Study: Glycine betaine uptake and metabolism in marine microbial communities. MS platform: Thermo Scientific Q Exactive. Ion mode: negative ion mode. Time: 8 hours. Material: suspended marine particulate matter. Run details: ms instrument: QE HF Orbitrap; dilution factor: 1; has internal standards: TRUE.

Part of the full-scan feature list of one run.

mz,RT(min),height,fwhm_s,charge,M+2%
339.9045,16.17,2.1e5,35,-,-
120.9713,16.17,1.4e5,33,-,-
131.0353,16.18,3.5e5,12,-,-
175.0619,16.18,1.5e5,12,-,-
262.9077,16.20,4.9e5,84,-,-
124.0506,16.20,1.4e5,15,-,-
105.9348,16.20,1.3e5,64,-,-
131.0816,16.23,4.1e5,23,-,-
205.1594,16.23,3.3e5,199,-,-
214.0801,16.23,2.3e5,10,-,-
125.8990,16.23,1.5e5,9,-,-
258.8822,16.23,1.1e5,10,-,-
210.0591,16.25,1.8e5,68,-,-
112.9982,16.25,9.3e4,7,-,-
190.9182,16.26,1.1e5,13,-,-
158.9338,16.26,9.7e4,9,-,-
60.9672,16.28,1.7e5,7,-,-
61.0039,16.29,2.0e5,21,-,-
296.8831,16.29,1.1e5,9,-,-
350.8680,16.31,1.8e5,13,-,-
352.8944,16.31,8.7e4,9,-,-
199.1698,16.32,1.5e5,6,-,-
92.0494,16.32,1.5e5,9,-,-
285.8786,16.32,1.2e5,12,-,-
138.0188,16.34,1.0e5,6,-,-
215.0739,16.37,2.1e5,36,-,-
116.9334,16.37,1.1e5,23,-,-
82.0286,16.39,4.9e5,6,-,-
136.0507,16.39,4.2e5,6,-,-
61.9975,16.39,3.0e5,8,-,-
99.0188,16.39,2.3e5,6,-,-
107.0240,16.39,1.9e5,32,-,-
162.0665,16.39,1.9e5,19,-,-
189.0776,16.39,1.8e5,24,-,-
121.0397,16.39,1.8e5,14,-,-
177.0775,16.39,1.5e5,14,-,-
164.9388,16.39,9.4e4,4,-,-
68.0129,16.40,5.6e5,7,-,-
110.0349,16.40,2.6e5,5,-,-
111.0553,16.40,2.0e5,10,-,-
227.9723,16.40,1.5e5,9,-,-
125.0345,16.40,1.3e5,7,-,-
294.9039,16.42,1.9e5,111,-,-
330.8717,16.42,1.4e5,7,-,-
196.9352,16.44,1.5e5,70,-,-
312.9021,16.45,2.0e5,127,-,-
60.9780,16.45,1.8e5,11,-,-
339.8706,16.45,1.3e5,5,-,-
314.8818,16.45,1.2e5,14,-,-
412.8495,16.45,1.1e5,8,-,-
132.9834,16.47,1.2e5,14,-,-
129.0912,16.47,1.1e5,14,-,-
61.0359,16.48,3.4e5,27,-,-
147.0667,16.48,1.7e5,27,-,-
190.0729,16.48,1.3e5,9,-,-
362.8550,16.48,9.9e4,11,-,-
61.0273,16.50,2.4e5,21,-,-
300.8944,16.50,1.7e5,15,-,-
308.8829,16.53,1.4e5,19,-,-
63.9995,16.53,1.3e5,6,-,-
171.1383,16.53,1.2e5,25,-,-
327.8632,16.53,1.0e5,14,-,-
103.9978,16.55,1.0e5,21,-,-
61.9981,16.56,2.1e5,8,-,-
190.9182,16.56,1.1e5,28,-,-
296.8832,16.58,1.8e5,19,-,-
284.2683,16.58,1.0e5,7,-,-
346.8775,16.59,2.0e5,16,-,-
224.9066,16.59,1.5e5,32,-,-
305.8747,16.59,1.3e5,5,-,-
68.0130,16.61,5.5e5,5,-,-
137.0347,16.61,1.8e5,14,-,-
60.9731,16.62,1.4e5,18,-,-
164.9387,16.62,9.1e4,11,-,-
428.8273,16.62,7.7e4,7,-,-
92.0495,16.64,1.1e5,10,-,-
232.8960,16.66,1.5e5,12,-,-
190.0729,16.67,1.8e5,11,-,-
227.9712,16.67,1.7e5,11,-,-
61.0096,16.67,1.3e5,7,-,-
330.8717,16.67,1.2e5,19,-,-
158.9337,16.67,9.6e4,8,-,-
159.0668,16.69,3.6e5,9,-,-
144.0558,16.69,1.8e5,13,-,-
216.0888,16.69,1.5e5,8,-,-
289.8975,16.69,1.3e5,19,-,-
165.0774,16.69,1.2e5,8,-,-
362.8554,16.70,1.5e5,12,-,-
286.9224,16.70,1.0e5,9,-,-
118.0400,16.74,5.6e5,9,-,-
150.0664,16.74,4.8e5,9,-,-
130.0401,16.74,4.7e5,16,-,-
146.0715,16.74,2.6e5,7,-,-
108.0192,16.74,2.4e5,8,-,-
189.0777,16.74,2.4e5,10,-,-
198.0782,16.74,2.3e5,7,-,-
161.0460,16.74,2.2e5,8,-,-
187.0619,16.74,2.1e5,20,-,-
172.0622,16.74,2.0e5,8,-,-
88.0028,16.74,1.8e5,34,-,-
173.0825,16.74,1.6e5,10,-,-
146.0350,16.74,1.5e5,11,-,-
152.0456,16.74,1.5e5,14,-,-
238.9486,16.74,1.4e5,26,-,-
119.0240,16.74,1.4e5,13,-,-
133.0397,16.74,1.2e5,14,-,-
134.0714,16.74,1.1e5,7,-,-
94.0286,16.74,1.1e5,8,-,-
188.9388,16.75,2.5e5,59,-,-
327.8632,16.75,1.3e5,9,-,-
124.0506,16.77,2.7e5,7,-,-
214.9334,16.77,1.6e5,135,-,-
172.9761,16.78,1.2e5,10,-,-
112.9981,16.78,1.2e5,28,-,-
256.2365,16.78,9.0e4,13,-,-
163.0618,16.80,6.1e5,8,-,-
122.0349,16.80,5.9e5,10,-,-
107.0240,16.80,3.9e5,4,-,-
111.0189,16.80,2.2e5,8,-,-
322.8627,16.80,1.2e5,39,-,-
214.0804,16.81,1.8e5,31,-,-
252.8922,16.83,1.3e5,10,-,-
337.9065,16.85,3.5e5,54,-,-
80.9156,16.85,1.0e5,28,-,-
61.0169,16.86,3.8e5,6,-,-
61.0270,16.86,3.4e5,24,-,-
61.9985,16.86,2.0e5,18,-,-
256.9112,16.86,1.7e5,34,-,-
146.0238,16.86,8.5e4,8,-,-
99.9247,16.88,1.3e5,9,-,-
341.8690,16.88,8.2e4,8,-,-
107.0240,16.89,3.5e5,4,-,-
96.0080,16.89,1.6e5,10,-,-
280.8980,16.89,1.4e5,40,-,-
61.0059,16.93,2.2e5,6,-,-
166.9567,16.93,1.7e5,114,-,-
103.9978,16.93,1.2e5,10,-,-
60.9566,16.94,3.0e5,44,-,-
412.8494,16.94,1.5e5,8,-,-
255.9010,16.96,2.3e5,106,-,-
172.0623,16.96,1.9e5,10,-,-
294.8775,16.96,1.3e5,8,-,-
228.0890,16.96,1.1e5,7,-,-
82.0286,16.97,4.9e5,9,-,-
114.0186,16.97,1.4e5,42,-,-
238.9486,16.99,2.1e5,19,-,-
137.0347,16.99,2.1e5,18,-,-
113.0346,16.99,1.5e5,9,-,-
67.0290,16.99,1.5e5,9,-,-
72.0079,16.99,1.4e5,9,-,-
334.8966,16.99,1.1e5,7,-,-
131.0354,17.00,5.8e5,9,-,-
160.0508,17.00,1.8e5,14,-,-
277.8896,17.00,1.2e5,18,-,-
184.0623,17.00,9.6e4,12,-,-
132.9833,17.02,1.1e5,10,-,-
285.8783,17.02,9.8e4,6,-,-
66.0086,17.04,4.6e5,9,-,-
93.0082,17.04,2.2e5,13,-,-
116.0244,17.04,1.8e5,13,-,-
286.8886,17.04,1.2e5,11,-,-
190.0729,17.04,1.2e5,11,-,-
350.8680,17.05,1.5e5,13,-,-
300.8947,17.05,1.4e5,20,-,-
125.8990,17.05,1.1e5,9,-,-
296.8834,17.05,9.4e4,10,-,-
214.0803,17.07,2.5e5,9,-,-
166.0615,17.07,1.4e5,14,-,-
171.1383,17.07,1.4e5,19,-,-
314.8820,17.07,8.2e4,6,-,-
61.0268,17.08,2.9e5,5,-,-
107.0372,17.08,1.4e5,15,-,-
118.9410,17.08,1.1e5,12,-,-
112.9982,17.08,8.3e4,5,-,-
105.9348,17.10,1.6e5,12,-,-
146.0238,17.10,1.0e5,8,-,-
327.8635,17.11,1.2e5,12,-,-
322.8626,17.11,1.1e5,5,-,-
144.0558,17.15,2.4e5,14,-,-
146.0715,17.15,1.5e5,18,-,-
135.0554,17.15,1.4e5,8,-,-
135.9442,17.16,4.6e5,150,-,-
112.9845,17.16,1.8e5,37,-,-
165.0774,17.18,1.7e5,14,-,-
99.9247,17.18,1.1e5,8,-,-
211.9174,17.22,1.5e5,14,-,-
171.1384,17.22,1.3e5,29,-,-
61.0048,17.24,1.8e5,12,-,-
118.0079,17.24,1.6e5,60,-,-
112.9981,17.24,1.4e5,5,-,-
305.8745,17.24,1.3e5,8,-,-
100.0393,17.24,1.1e5,9,-,-
224.9068,17.24,9.1e4,12,-,-
296.8832,17.26,1.2e5,9,-,-
168.9603,17.26,9.1e4,8,-,-
60.9669,17.27,3.3e5,10,-,-
173.0462,17.29,1.4e5,9,-,-
130.0400,17.30,5.7e5,5,-,-
120.0557,17.30,5.3e5,9,-,-
171.0669,17.30,5.3e5,7,-,-
157.0511,17.30,5.2e5,6,-,-
105.0447,17.30,5.1e5,7,-,-
107.0240,17.30,5.0e5,6,-,-
118.0400,17.30,4.9e5,8,-,-
150.0665,17.30,4.7e5,5,-,-
81.0446,17.30,4.5e5,7,-,-
123.0553,17.30,4.5e5,4,-,-
186.0779,17.30,4.2e5,7,-,-
108.0192,17.30,4.2e5,6,-,-
82.0399,17.30,4.1e5,6,-,-
159.0668,17.30,4.1e5,4,-,-
133.0510,17.30,3.8e5,9,-,-
175.0618,17.30,3.8e5,6,-,-
177.0775,17.30,3.3e5,6,-,-
172.0622,17.30,3.2e5,5,-,-
149.0460,17.30,3.0e5,6,-,-
189.0776,17.30,2.9e5,16,-,-
187.0619,17.30,2.7e5,6,-,-
147.0667,17.30,2.5e5,8,-,-
202.0731,17.30,2.5e5,14,-,-
198.0780,17.30,2.3e5,8,-,-
173.0825,17.30,2.2e5,14,-,-
201.0777,17.30,1.7e5,9,-,-
146.0351,17.30,1.5e5,9,-,-
146.0715,17.30,1.4e5,14,-,-
339.8710,17.30,1.4e5,9,-,-
174.0666,17.30,1.4e5,4,-,-
249.9703,17.30,1.3e5,26,-,-
103.9978,17.30,1.2e5,17,-,-
95.0239,17.32,5.3e5,6,-,-
124.0506,17.32,4.3e5,7,-,-
65.9972,17.32,4.2e5,8,-,-
111.0552,17.32,3.3e5,4,-,-
99.0188,17.32,3.1e5,4,-,-
84.0079,17.32,3.1e5,14,-,-
121.0397,17.32,3.0e5,5,-,-
138.0663,17.32,2.8e5,20,-,-
125.0346,17.32,2.2e5,21,-,-
188.9539,17.32,2.1e5,29,-,-
96.0080,17.32,1.9e5,15,-,-
114.0185,17.32,1.8e5,15,-,-
394.8510,17.33,1.8e5,26,-,-
294.8775,17.33,1.0e5,8,-,-
89.0233,17.33,8.8e4,9,-,-
350.8677,17.35,1.4e5,5,-,-
227.9704,17.37,2.0e5,15,-,-
88.0028,17.37,1.6e5,23,-,-
412.8495,17.37,1.2e5,6,-,-
285.8785,17.37,1.1e5,7,-,-
252.8924,17.38,1.4e5,12,-,-
92.0494,17.40,1.4e5,11,-,-
137.0348,17.41,2.0e5,9,-,-
388.8347,17.41,1.1e5,5,-,-
105.9348,17.43,1.1e5,13,-,-
60.9669,17.46,2.8e5,13,-,-
129.0912,17.46,1.3e5,23,-,-
327.8634,17.51,1.2e5,7,-,-
136.0507,17.52,6.1e5,5,-,-
118.0079,17.52,1.3e5,12,-,-
75.9934,17.52,1.3e5,8,-,-
296.8834,17.54,1.3e5,21,-,-
138.0189,17.54,9.8e4,7,-,-
280.9058,17.57,3.6e5,126,-,-
184.9374,17.59,3.1e5,46,-,-
132.9834,17.59,1.2e5,9,-,-
330.8710,17.59,1.2e5,8,-,-
112.9981,17.60,1.3e5,14,-,-
137.9396,17.62,4.4e5,12,-,-
232.8960,17.62,1.5e5,19,-,-
109.9409,17.63,1.8e5,30,-,-
186.9328,17.63,1.3e5,20,-,-
146.0238,17.63,1.2e5,9,-,-
61.0097,17.65,1.6e5,9,-,-
130.0400,17.67,5.2e5,6,-,-
133.0397,17.67,1.9e5,16,-,-
161.0461,17.67,1.8e5,25,-,-
201.0777,17.67,1.7e5,13,-,-
172.0621,17.67,1.6e5,10,-,-
146.0715,17.67,1.5e5,9,-,-
105.9348,17.68,2.9e5,5,-,-
99.9246,17.68,1.5e5,7,-,-
137.9396,17.70,3.0e5,41,-,-
60.9668,17.70,2.1e5,11,-,-
76.9902,17.70,1.1e5,13,-,-
61.0270,17.71,3.6e5,61,-,-
114.9352,17.71,1.9e5,57,-,-
85.0283,17.73,1.2e5,8,-,-
412.8500,17.73,9.9e4,10,-,-
227.9156,17.75,2.1e5,14,-,-
138.0663,17.75,1.8e5,14,-,-
294.9040,17.75,1.1e5,27,-,-
66.0086,17.76,6.2e5,7,-,-
136.0506,17.76,5.8e5,15,-,-
108.0192,17.76,3.8e5,9,-,-
140.9647,17.76,3.4e5,70,-,-
121.0396,17.76,2.7e5,17,-,-
125.0345,17.76,2.6e5,9,-,-
93.0082,17.76,2.4e5,10,-,-
111.0189,17.76,2.4e5,8,-,-
99.0189,17.76,2.3e5,12,-,-
160.0509,17.76,2.1e5,17,-,-
164.0458,17.76,2.0e5,8,-,-
146.0351,17.76,1.9e5,14,-,-
137.0347,17.76,1.9e5,27,-,-
190.0730,17.76,1.9e5,9,-,-
97.0396,17.76,1.8e5,41,-,-
216.0889,17.76,1.8e5,22,-,-
300.8944,17.76,1.6e5,16,-,-
114.0186,17.76,1.6e5,9,-,-
120.0192,17.76,1.5e5,13,-,-
116.0244,17.76,1.3e5,6,-,-
252.8923,17.78,1.2e5,12,-,-
330.8722,17.78,1.2e5,7,-,-
388.8345,17.79,1.5e5,8,-,-
148.9610,17.81,3.2e5,231,-,-
202.0731,17.81,2.0e5,18,-,-
133.0592,17.81,9.8e4,11,-,-
61.0049,17.84,2.6e5,13,-,-
146.0239,17.84,1.2e5,10,-,-
141.0006,17.86,1.1e5,10,-,-
131.0354,17.87,5.8e5,25,-,-
134.0351,17.87,4.3e5,5,-,-
191.0570,17.87,1.1e5,8,-,-
190.9182,17.87,9.0e4,6,-,-
173.0462,17.89,2.3e5,20,-,-
119.0240,17.89,1.9e5,24,-,-
135.0555,17.89,1.6e5,15,-,-
166.0616,17.89,1.2e5,9,-,-
166.0536,17.89,1.0e5,9,-,-
80.0106,17.92,2.0e5,144,-,-
145.0973,17.92,1.9e5,23,-,-
164.9387,17.92,1.3e5,8,-,-
87.0189,17.92,1.2e5,16,-,-
247.9123,17.94,3.0e5,15,-,-
214.9335,17.94,1.6e5,17,-,-
173.0826,17.94,1.5e5,9,-,-
186.9330,17.94,1.0e5,9,-,-
92.0495,17.95,1.6e5,25,-,-
238.9487,17.95,1.5e5,44,-,-
88.0028,17.95,1.3e5,64,-,-
85.0284,17.95,1.3e5,6,-,-
122.0350,17.97,6.1e5,8,-,-
163.0617,17.97,6.0e5,26,-,-
98.0236,17.97,5.7e5,33,-,-
149.0460,17.97,3.0e5,5,-,-
187.0620,17.97,2.4e5,9,-,-
198.0781,17.97,2.0e5,24,-,-
171.1384,17.97,1.6e5,9,-,-
196.9353,17.97,1.6e5,132,-,-
123.0190,17.97,1.5e5,9,-,-
72.0079,17.97,1.4e5,15,-,-
129.0547,17.97,1.3e5,6,-,-
113.0345,17.97,1.2e5,12,-,-
214.0797,17.98,1.5e5,19,-,-
143.1068,18.01,2.3e5,28,-,-
60.9675,18.01,2.3e5,9,-,-
100.0393,18.01,8.4e4,7,-,-
129.0911,18.03,1.5e5,10,-,-
252.8925,18.05,1.1e5,20,-,-
235.9045,18.06,2.0e5,90,-,-
213.0738,18.06,1.4e5,9,-,-
249.9703,18.06,1.3e5,17,-,-
312.9021,18.06,1.2e5,26,-,-
60.9789,18.08,2.3e5,53,-,-
93.0083,18.09,1.6e5,6,-,-
161.0461,18.09,1.3e5,6,-,-
160.0508,18.09,1.2e5,9,-,-
224.9067,18.09,9.5e4,6,-,-
286.9227,18.09,8.7e4,6,-,-
280.8980,18.12,1.2e5,16,-,-
294.9039,18.12,1.2e5,19,-,-
319.8742,18.14,1.4e5,8,-,-
136.0506,18.16,4.6e5,5,-,-
412.8498,18.16,1.4e5,13,-,-
199.1699,18.16,1.1e5,7,-,-
314.8814,18.17,1.0e5,24,-,-
227.9157,18.19,1.7e5,54,-,-
168.9604,18.19,1.2e5,19,-,-
96.0556,18.19,1.2e5,6,-,-
61.0268,18.20,3.4e5,9,-,-
105.9348,18.20,1.2e5,14,-,-
334.8962,18.20,9.1e4,9,-,-
300.8946,18.22,1.8e5,38,-,-
322.8626,18.22,1.4e5,8,-,-
129.0911,18.22,1.2e5,9,-,-
173.0824,18.22,1.0e5,7,-,-
152.0458,18.22,9.1e4,5,-,-
232.8959,18.24,1.3e5,12,-,-
166.0537,18.24,9.7e4,12,-,-
61.0087,18.25,2.0e5,10,-,-
65.9972,18.25,1.8e5,10,-,-
210.0591,18.25,1.5e5,65,-,-
100.0393,18.25,1.1e5,6,-,-
180.9575,18.29,5.1e5,82,-,-
60.9566,18.29,3.6e5,61,-,-
60.9666,18.29,3.0e5,30,-,-
253.9028,18.29,1.1e5,8,-,-
61.0169,18.30,5.0e5,7,-,-
96.0080,18.30,1.6e5,28,-,-
339.9046,18.30,1.3e5,23,-,-
